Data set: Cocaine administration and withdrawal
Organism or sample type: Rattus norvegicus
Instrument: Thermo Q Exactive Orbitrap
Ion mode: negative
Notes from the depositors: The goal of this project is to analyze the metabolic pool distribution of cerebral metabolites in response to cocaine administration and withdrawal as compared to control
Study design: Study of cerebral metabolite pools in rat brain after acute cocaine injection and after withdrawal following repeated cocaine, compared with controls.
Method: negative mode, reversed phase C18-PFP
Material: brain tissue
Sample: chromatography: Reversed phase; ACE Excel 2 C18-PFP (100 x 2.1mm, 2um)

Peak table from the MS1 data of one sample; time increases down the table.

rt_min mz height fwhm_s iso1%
2.07 549.2 2.8e4 2 28
2.07 845.1 5.0e3 1 -
2.08 395.2 2.4e4 2 -
2.08 766.1 1.5e4 2 37
2.08 221.2 6.8e3 2 -
2.08 829.2 5.1e3 3 -
2.09 424.1 8.6e3 3 -
2.09 267.3 8.3e3 3 19
2.09 583.9 6.4e3 5 47
2.09 434.1 6.2e3 4 -
2.09 869.0 5.0e3 3 -
2.10 675.2 1.9e4 3 49
2.10 376.9 1.9e4 1 -
2.10 864.1 1.5e4 2 71
2.10 677.2 1.3e4 2 47
2.10 236.1 1.2e4 2 -
2.10 399.2 9.2e3 2 32
2.10 165.1 8.2e3 3 -
2.10 725.9 5.4e3 2 -
2.10 260.2 2.4e4 2 15
2.10 537.2 1.3e4 2 57
2.10 212.0 1.1e4 2 -
2.10 348.1 1.1e4 3 -
2.10 164.1 8.3e3 2 -
2.10 539.1 8.2e3 2 -
2.10 538.3 7.7e3 3 -
2.11 707.1 1.1e4 5 -
2.11 615.1 7.3e3 3 -
2.12 576.2 3.4e4 2 39
2.12 545.0 2.0e4 2 -
2.12 288.2 1.7e4 2 23
2.12 845.1 1.5e4 2 43
2.12 617.0 8.5e3 2 -
2.12 719.9 8.4e3 8 54
2.12 705.2 8.2e3 3 -
2.12 201.1 6.0e3 4 -
2.12 667.4 4.9e3 4 -
2.13 682.4 1.7e4 3 -
2.13 737.3 1.2e4 2 -
2.13 810.5 9.5e3 3 -
2.13 932.6 9.3e3 3 46
2.13 558.1 8.4e3 5 -
2.13 758.9 7.8e3 2 -
2.13 736.2 7.4e3 1 -
2.13 616.2 7.1e3 2 -
2.13 738.6 4.9e3 5 -
2.13 944.0 3.5e4 3 87
2.13 454.1 2.0e4 2 -
2.13 598.2 1.7e4 2 -
2.13 728.0 1.7e4 3 -
2.13 587.1 1.0e4 3 -
2.13 986.1 9.2e3 2 -
2.13 874.2 8.8e3 4 -
2.13 378.2 8.3e3 2 -
2.13 811.0 8.1e3 3 82
2.13 530.0 7.8e3 5 -
2.13 511.2 6.8e3 2 -
2.13 946.8 6.2e3 2 -
2.13 800.2 4.9e3 6 -
2.14 796.1 2.5e4 2 77
2.14 254.0 2.4e4 2 -
2.14 727.1 2.1e4 2 -
2.14 392.1 1.8e4 2 -
2.14 772.5 1.7e4 2 -
2.14 394.2 8.4e3 2 -
2.14 795.0 8.4e3 2 -
2.14 922.6 5.2e3 4 -
2.15 648.4 3.5e4 2 60
2.15 603.5 2.1e4 3 -
2.15 563.2 1.3e4 2 -
2.15 588.2 1.2e4 3 -
2.15 772.8 1.1e4 3 60
2.15 658.0 1.0e4 2 -
2.15 860.5 9.8e3 5 -
2.15 372.2 7.5e3 3 -
2.15 524.3 7.2e3 4 -
2.15 744.6 6.8e3 4 -
2.15 858.2 6.7e3 3 -
2.15 730.5 6.5e3 2 -
2.15 691.3 6.3e3 5 -
2.15 692.2 6.1e3 2 -
2.15 813.0 6.1e3 2 -
2.15 835.1 5.5e3 5 -
2.15 605.0 5.3e3 2 -
2.15 625.1 5.1e3 3 -
2.15 601.3 4.9e3 5 -
2.15 439.3 2.1e4 2 -
2.15 440.2 1.4e4 2 27
2.15 275.1 1.3e4 2 -
2.15 438.3 1.2e4 2 -
2.15 231.2 1.0e4 2 -
2.15 761.0 9.9e3 1 -
2.15 335.2 9.4e3 2 -
2.15 879.4 9.1e3 3 -
2.15 463.2 8.7e3 5 -
2.15 522.4 8.0e3 3 -
2.15 297.2 6.5e3 3 -
2.15 474.3 6.0e3 2 -
2.15 336.1 5.8e3 5 -
2.15 711.4 5.6e3 4 -
2.15 790.4 5.4e3 3 -
2.16 253.1 2.2e4 2 -
2.16 849.3 2.1e4 2 -
2.16 559.2 2.0e4 3 -
2.16 316.2 1.4e4 3 24
2.16 644.2 1.3e4 3 -
2.16 686.4 1.2e4 2 59
2.16 548.2 1.2e4 2 -
2.16 854.3 1.1e4 3 43
2.16 615.7 1.0e4 3 -
2.16 599.2 9.7e3 2 -
2.16 642.3 9.5e3 3 -
2.16 306.0 9.4e3 2 -
2.16 609.4 9.3e3 2 -
2.16 822.6 7.0e3 2 -
2.16 792.1 7.0e3 2 62
2.16 671.2 6.3e3 3 -
2.16 786.0 6.3e3 2 -
2.16 360.2 6.2e3 2 -
2.16 680.2 6.1e3 4 69
2.16 667.0 6.0e3 2 -
2.16 592.3 5.9e3 4 -
2.16 379.2 5.8e3 3 -
2.16 303.3 5.4e3 3 -
2.16 593.2 5.2e3 3 -
2.16 590.5 5.0e3 6 -
2.16 843.3 4.9e3 7 -
2.17 638.3 3.0e4 2 54
2.17 500.4 2.9e4 2 43
2.17 568.3 2.7e4 3 -
2.17 249.0 1.7e4 2 -
2.17 844.3 1.6e4 3 -
2.17 520.3 1.2e4 4 -
2.17 640.3 1.1e4 2 -
2.17 654.3 1.1e4 2 -
2.17 637.3 9.9e3 2 -
2.17 314.2 9.0e3 3 -
2.17 250.1 7.8e3 2 -
2.17 256.3 6.5e3 3 -
2.17 595.2 6.2e3 4 -
2.17 516.0 5.9e3 2 -
2.17 771.0 5.8e3 2 -
2.17 994.0 5.1e3 7 -
2.17 630.9 2.5e4 3 40
2.17 178.1 2.2e4 2 -
2.17 383.9 1.7e4 2 -
2.17 349.3 1.6e4 3 33
2.17 302.2 1.0e4 3 -
2.17 864.3 8.8e3 4 -
2.17 664.0 8.4e3 2 36
2.17 179.2 6.9e3 2 -
2.17 770.0 6.7e3 2 -
2.17 376.2 6.7e3 2 -
2.17 167.1 5.9e3 3 -
2.17 116.0 5.9e3 3 -
2.17 754.2 5.9e3 5 -
2.17 975.9 5.8e3 2 -
2.17 161.1 5.5e3 4 -
2.17 467.1 5.4e3 3 -
2.18 859.3 2.1e4 2 -
2.18 301.0 1.7e4 2 -
2.18 562.1 1.7e4 3 -
2.18 339.3 1.1e4 3 -
2.18 861.3 1.1e4 2 -
2.18 538.3 1.1e4 4 51
2.18 655.2 1.0e4 2 54
2.18 324.2 9.7e3 2 -
2.18 444.4 9.7e3 3 -
2.18 977.3 8.9e3 2 44
2.18 529.3 8.7e3 2 -
2.18 769.2 7.6e3 2 -
2.18 162.1 7.4e3 3 -
2.18 856.5 7.3e3 4 -
2.18 904.6 7.3e3 2 -
2.18 374.1 7.0e3 2 -
2.18 270.3 6.9e3 5 -
2.18 669.1 6.5e3 3 58
2.18 653.1 6.2e3 2 -
2.18 675.3 6.2e3 2 -
2.18 676.5 5.9e3 2 45
2.18 172.2 5.8e3 2 -
2.18 504.3 5.6e3 3 -
2.18 865.9 5.5e3 2 -
2.18 371.0 5.5e3 3 -
2.18 197.1 5.2e3 8 -
2.18 174.1 5.2e3 2 -
2.18 674.4 5.1e3 4 -
2.18 426.3 4.9e3 3 -
2.19 724.0 1.9e4 2 39
2.19 445.1 1.8e4 3 31
2.19 281.1 7.8e3 3 -
2.19 527.2 6.4e3 2 53
2.19 464.1 6.4e3 5 30
2.19 505.3 6.3e3 4 -
2.19 673.3 6.2e3 3 -
2.19 330.2 6.1e3 3 -
2.19 660.3 5.5e3 5 65
2.19 600.9 5.4e3 3 43
2.19 486.2 5.3e3 3 -
2.19 925.5 5.1e3 5 -
2.19 258.1 2.8e4 2 17
2.19 260.1 2.1e4 2 23
2.19 420.3 1.4e4 2 34
2.19 458.2 1.0e4 2 39
2.19 926.3 8.9e3 1 60
2.19 694.4 6.0e3 5 -
2.19 729.1 4.9e3 5 -
2.20 288.1 6.7e3 3 -
2.20 904.2 5.3e3 4 87
2.22 654.0 2.8e4 1 -
2.22 297.1 1.7e4 2 17
2.23 735.2 1.2e4 2 -
2.23 378.2 1.0e4 2 -
2.23 227.2 7.6e3 3 -
2.23 737.2 7.0e3 2 40
2.23 584.1 6.2e3 4 -
2.23 582.3 5.8e3 4 -
2.23 217.1 7.9e3 2 -
2.23 607.4 6.8e3 4 -
2.23 461.2 6.8e3 2 -
2.23 773.2 6.6e3 3 -
2.23 454.1 5.8e3 2 -
2.25 608.1 3.1e4 2 33
2.25 358.2 2.1e4 3 -
2.25 606.1 1.1e4 2 -
2.25 630.1 5.5e3 2 -
2.25 380.2 5.5e3 2 -
2.26 367.1 1.1e4 2 25
2.26 333.0 6.4e3 2 -
2.26 641.2 5.3e3 4 -
2.27 455.2 2.5e4 2 18
2.27 282.2 1.5e4 3 -
2.27 192.1 1.4e4 2 -
2.27 521.2 9.6e3 3 38
2.27 271.1 9.0e3 3 -
2.27 352.2 8.1e3 2 22
2.27 172.1 8.0e3 2 -
2.27 411.2 5.1e3 2 -
2.27 721.4 5.2e3 2 -
2.27 592.3 5.0e3 3 -
2.28 784.2 2.1e4 2 51
2.28 450.3 1.8e4 4 25
2.29 269.2 6.6e3 2 -
2.29 422.4 6.1e3 2 -
2.29 384.3 6.1e3 3 -
2.30 388.9 1.1e4 4 -
2.30 580.2 6.1e3 3 43
2.30 806.2 4.9e3 6 -
2.31 550.3 1.3e4 2 -
2.31 417.3 8.8e3 2 -
2.31 287.1 6.2e3 2 -
2.32 358.1 1.9e4 2 -
2.32 616.9 1.3e4 2 59
2.32 376.2 1.2e4 2 27
2.32 299.1 1.1e4 2 25
2.32 716.9 1.1e4 2 40
2.32 398.2 1.0e4 2 -
2.32 253.1 8.3e3 2 -
2.32 844.6 8.1e3 4 24
2.32 658.9 7.8e3 2 -
2.32 815.3 6.2e3 4 -
2.33 233.1 1.1e4 2 -
2.33 373.2 5.5e3 5 -
2.33 608.2 5.0e3 2 -
2.34 221.1 8.1e3 2 -
2.35 666.1 8.5e3 2 46
2.35 728.9 7.8e3 2 42
2.35 477.3 6.0e3 3 -
2.37 330.3 1.0e4 2 26
2.37 204.1 8.1e3 2 -
2.38 492.2 1.1e4 2 -
2.38 272.1 9.6e3 2 -
2.38 310.2 9.1e3 2 -
2.38 468.2 4.9e3 3 -
2.38 383.2 9.3e3 3 30
2.38 325.1 7.6e3 2 -
2.38 222.1 6.2e3 2 -
2.38 776.5 5.3e3 6 -
2.38 439.1 5.1e3 3 -
2.39 444.1 3.1e4 2 32
2.39 572.2 2.7e4 3 32
2.39 326.2 1.1e4 3 -
2.39 354.2 9.2e3 2 31
2.39 466.1 7.6e3 2 -
2.39 648.2 7.1e3 3 55
2.40 458.1 9.7e3 3 39
2.41 852.2 1.6e4 2 55
2.41 463.2 1.4e4 2 29
2.41 874.1 6.5e3 3 49
2.41 413.2 5.5e3 5 -
2.41 260.1 3.0e4 3 -
2.41 851.2 1.7e4 2 -
2.41 370.2 1.6e4 2 31
2.41 729.3 9.2e3 4 -
2.41 592.2 6.6e3 2 -
2.43 192.1 3.3e4 2 12
2.43 288.2 1.1e4 2 -
2.43 165.0 7.6e3 3 -
2.43 327.1 6.7e3 2 -
2.43 448.9 6.3e3 2 -
2.43 314.2 5.9e3 3 -
2.43 919.4 5.7e3 3 -
2.43 195.0 5.6e3 2 -
2.44 580.2 1.9e4 2 39
2.44 253.1 8.7e3 2 -
2.44 493.1 5.0e3 2 -
2.45 261.1 7.9e3 4 -
2.45 507.1 6.1e3 3 -
2.45 485.1 5.3e3 5 -
2.45 912.3 5.2e3 9 60
2.45 275.1 2.5e4 2 16
2.45 549.2 6.9e3 2 -
2.46 227.1 1.1e4 2 -
2.46 468.2 9.6e3 2 30
2.46 578.2 8.6e3 2 -
2.46 457.2 6.8e3 5 -
2.47 446.2 1.4e4 2 27
2.47 351.2 9.3e3 2 -
2.47 915.6 5.0e3 6 -
2.48 273.1 1.4e4 2 -
2.48 417.3 1.0e4 3 42
2.49 410.2 5.6e3 2 -
2.49 279.2 5.7e3 3 -
2.50 450.3 1.1e4 2 -
2.50 280.1 6.6e3 2 -
2.50 915.1 5.6e3 4 -
2.51 202.1 2.0e4 4 -
2.51 245.2 1.1e4 2 -
2.51 895.6 5.9e3 2 79
2.52 126.1 1.7e4 2 -
2.52 884.6 1.6e4 3 -
2.52 370.3 4.9e3 2 -
2.53 954.3 1.4e4 2 -
2.53 975.1 5.9e3 3 -
2.53 822.4 6.4e3 3 84
2.54 144.0 2.0e4 2 -
2.54 214.1 1.8e4 2 -
2.54 221.0 1.3e4 2 -
2.54 549.2 8.5e3 2 42
2.54 578.2 8.1e3 3 43
2.54 862.7 5.6e3 3 -
2.54 145.0 5.5e3 8 -
2.55 661.5 8.0e3 3 30
2.56 226.2 9.3e3 23 -
2.56 427.2 8.5e3 2 -
2.56 576.2 2.8e4 4 28
2.56 598.1 6.1e3 4 -
2.57 215.1 1.5e4 3 -
2.57 259.1 1.5e4 2 19
2.57 389.2 1.4e4 2 -
2.57 265.2 8.8e3 2 20
2.57 284.3 5.4e3 3 -
2.57 173.1 5.1e3 4 -
2.58 454.1 5.9e3 5 -
2.58 729.0 5.7e3 4 -
2.58 617.3 4.9e3 4 37
2.59 730.1 5.1e3 4 -
2.59 932.7 5.0e3 3 -
2.60 436.2 2.1e4 4 30
2.60 829.0 1.6e4 3 56
2.60 851.2 1.0e4 4 59
2.60 206.6 7.0e3 2 -
2.60 534.1 5.8e3 3 -
2.60 990.7 5.4e3 5 -
2.60 686.0 5.1e3 2 56
2.60 271.2 1.6e4 3 -
2.60 478.2 6.0e3 5 -
2.61 512.0 8.3e3 3 35
2.61 500.4 6.1e3 4 -
2.62 288.1 1.7e4 2 21
2.62 332.0 5.8e3 2 -
2.63 858.1 2.1e4 2 27
2.63 123.0 6.7e3 2 -
2.63 275.2 6.5e3 2 -
2.63 837.2 5.1e3 4 -
2.63 194.1 2.9e4 2 10
2.63 751.1 2.0e4 4 29
2.63 411.1 2.0e4 2 26
2.63 801.1 9.4e3 3 49
2.63 803.9 7.2e3 2 -
2.63 805.0 7.0e3 2 -
2.63 767.2 5.8e3 4 -
2.63 795.3 5.5e3 4 -
2.63 797.4 5.4e3 2 -
2.63 503.1 5.4e3 4 -
2.63 774.6 5.0e3 4 -
2.64 755.3 2.5e4 4 -
2.65 501.3 5.0e3 2 -
2.66 241.2 8.8e3 2 -
2.66 254.0 7.1e3 2 -
2.66 417.3 6.0e3 3 45
2.67 887.2 5.6e3 3 -
2.67 861.8 5.1e3 3 67
2.67 378.2 5.5e3 2 -
2.67 443.6 5.3e3 2 -
2.68 424.1 3.1e4 5 32
2.69 236.1 1.6e4 2 20
2.69 271.2 1.6e4 2 24
2.69 562.2 1.0e4 2 29
2.69 922.5 6.0e3 3 64
